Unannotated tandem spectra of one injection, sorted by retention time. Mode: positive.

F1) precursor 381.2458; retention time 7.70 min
peak	m/z (Th)	Relative
1	79.055	0.10
2	81.070	0.19
3	83.049	0.10
4	93.070	0.24
5	95.049	0.13
6	95.086	0.18
7	105.070	0.16
8	107.086	0.17
9	109.065	0.15
10	109.101	0.12
11	119.086	0.16
12	121.065	0.14
13	121.101	0.18
14	123.081	0.14
15	131.086	0.11
16	133.101	0.15
17	135.081	0.10
18	145.101	0.13
19	147.080	0.11
20	157.101	0.10
21	159.117	0.11
22	171.117	0.10
23	177.127	0.16
24	285.148	0.09
25	346.173	0.13
26	363.181	0.12
27	364.182	0.17
28	381.247	1.00

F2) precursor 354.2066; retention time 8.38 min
peak	m/z (Th)	Relative
1	91.054	0.09
2	95.086	0.05
3	97.065	0.04
4	105.070	0.09
5	107.086	0.05
6	109.065	0.07
7	133.101	0.04
8	135.080	0.04
9	143.085	0.10
10	151.112	0.05
11	202.158	0.06
12	245.117	0.05
13	246.149	0.06
14	259.133	0.06
15	259.168	0.04
16	273.185	0.09
17	283.169	0.11
18	287.164	0.05
19	291.159	0.06
20	291.195	0.05
21	301.180	0.09
22	305.138	0.12
23	305.175	0.08
24	319.154	0.08
25	319.191	0.10
26	337.164	0.11
27	337.201	0.07
28	354.206	1.00

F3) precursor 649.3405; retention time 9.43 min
peak	m/z (Th)	Relative
1	81.070	0.06
2	91.054	0.05
3	93.070	0.09
4	95.049	0.09
5	95.086	0.05
6	105.070	0.05
7	107.085	0.05
8	109.065	0.09
9	109.101	0.11
10	121.102	0.05
11	123.080	0.08
12	131.086	0.10
13	133.101	0.05
14	135.080	0.09
15	145.101	0.05
16	147.081	0.06
17	149.096	0.05
18	155.107	0.06
19	159.117	0.07
20	161.096	0.05
21	163.112	0.05
22	165.091	0.07
23	171.117	0.06
24	177.091	0.05
25	195.003	0.05
26	487.286	0.11
27	529.345	0.09
28	649.342	1.00

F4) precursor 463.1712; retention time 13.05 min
peak	m/z (Th)	Relative
1	86.016	0.04
2	191.014	0.05
3	295.114	0.10
4	298.139	0.05
5	311.006	0.05
6	314.257	0.08
7	314.287	0.06
8	318.657	0.05
9	358.396	0.04
10	377.089	0.08
11	379.100	0.10
12	383.095	0.06
13	395.098	0.06
14	397.114	0.46
15	399.130	0.16
16	417.140	0.77
17	422.144	0.19
18	435.150	0.56
19	440.155	1.00
20	458.164	0.22
21	463.171	0.06

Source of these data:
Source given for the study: Ocean Environmental Samples
Instrument: Q Exactive
Study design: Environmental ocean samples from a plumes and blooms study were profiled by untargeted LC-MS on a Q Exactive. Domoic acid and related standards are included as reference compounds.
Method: Q Exactive LC-MS
Dataset: 220420 PlumesBlooms EnvMetabOrbi
